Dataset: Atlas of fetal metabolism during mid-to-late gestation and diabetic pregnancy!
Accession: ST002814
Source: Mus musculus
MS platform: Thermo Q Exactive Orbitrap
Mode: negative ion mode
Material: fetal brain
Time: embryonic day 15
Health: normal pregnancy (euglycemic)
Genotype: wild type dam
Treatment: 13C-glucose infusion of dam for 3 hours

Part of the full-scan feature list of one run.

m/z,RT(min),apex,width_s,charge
297.916,3.34,1.3e4,16,-
163.017,3.40,8.6e4,26,-
218.187,3.40,6.5e4,19,-
218.091,3.40,6.1e4,54,-
146.081,3.40,4.6e4,48,-
445.198,3.40,3.4e4,32,-
220.935,3.40,2.9e4,114,-
399.057,3.40,2.6e4,41,-
266.089,3.40,2.6e4,32,-
86.023,3.40,2.0e4,117,-
382.181,3.40,2.0e4,22,-
381.133,3.40,1.5e4,19,-
237.054,3.40,1.5e4,26,-
478.030,3.40,1.4e4,32,-
275.934,3.40,1.4e4,73,-
407.145,3.40,1.4e4,26,-
71.048,3.40,1.2e4,32,-
323.109,3.40,1.2e4,29,-
185.117,3.40,1.2e4,57,-
195.032,3.40,1.2e4,16,-
382.128,3.40,1.2e4,13,-
225.076,3.40,1.1e4,22,-
392.068,3.45,2.2e5,32,1
212.001,3.45,1.4e5,19,-
429.190,3.45,9.7e4,44,1
182.956,3.45,7.6e4,108,-
215.066,3.45,6.4e4,41,1
258.920,3.45,5.5e4,161,-
276.931,3.45,5.0e4,161,-
179.034,3.45,4.9e4,35,-
309.112,3.45,4.9e4,51,-
184.989,3.45,2.8e4,35,-
219.100,3.45,2.7e4,48,-
256.058,3.45,2.5e4,45,-
207.086,3.45,2.5e4,32,-
257.924,3.45,1.8e4,76,-
136.006,3.45,1.6e4,29,-
235.952,3.45,1.6e4,19,-
259.920,3.45,1.2e4,32,-
278.041,3.45,1.1e4,13,-
344.058,3.45,1.1e4,25,-
296.081,3.45,1.0e4,19,-
87.007,3.50,2.1e5,35,1
322.076,3.50,1.3e5,44,1
132.011,3.50,1.2e5,35,-
400.053,3.50,1.1e5,32,1
182.937,3.50,9.8e4,29,-
218.069,3.50,8.2e4,22,-
90.017,3.50,7.8e4,32,-
218.018,3.50,7.6e4,41,-
198.953,3.50,7.4e4,174,-
262.066,3.50,5.3e4,41,-
456.234,3.50,4.8e4,38,-
459.195,3.50,4.1e4,29,-
321.080,3.50,3.8e4,32,-
298.913,3.50,3.7e4,108,-
451.172,3.50,3.6e4,41,-
218.058,3.50,2.4e4,29,-
140.977,3.50,2.1e4,104,-
218.077,3.50,2.1e4,25,-
197.957,3.50,2.0e4,105,-
470.044,3.50,1.8e4,16,-
244.099,3.50,1.7e4,45,-
218.123,3.50,1.4e4,38,-
236.004,3.50,1.2e4,19,-
358.880,3.50,1.1e4,16,-
144.029,3.56,5.7e4,48,-
256.093,3.56,3.7e4,41,-
165.996,3.56,2.7e4,95,-
221.029,3.56,2.0e4,44,-
165.055,3.56,2.0e4,51,-
422.035,3.56,1.4e4,32,-
88.039,3.61,6.9e4,63,-
180.040,3.61,6.8e4,41,-
180.032,3.61,4.7e4,70,-
409.182,3.61,4.4e4,35,1
202.071,3.61,2.2e4,89,-
344.145,3.61,1.7e4,45,-
218.079,3.61,1.5e4,32,-
160.024,3.61,1.3e4,13,-
408.114,3.66,1.6e5,26,1
243.080,3.66,3.9e4,41,-
407.014,3.66,2.9e4,13,-
412.192,3.66,2.0e4,32,-
164.001,3.72,1.8e5,32,-
144.065,3.72,5.4e4,51,-
370.954,3.72,4.6e4,38,-
167.016,3.72,3.3e4,13,-
120.995,3.72,3.3e4,38,-
430.095,3.72,2.9e4,22,-
133.060,3.72,2.7e4,38,-
416.099,3.72,2.3e4,19,-
110.974,3.72,2.0e4,22,-
250.978,3.72,1.8e4,19,-
675.292,3.72,1.5e4,16,-
166.006,3.72,1.5e4,19,-
380.082,3.72,1.4e4,25,-
178.993,3.72,1.3e4,19,-
127.013,3.72,1.0e4,22,-
210.985,3.77,7.1e4,41,-
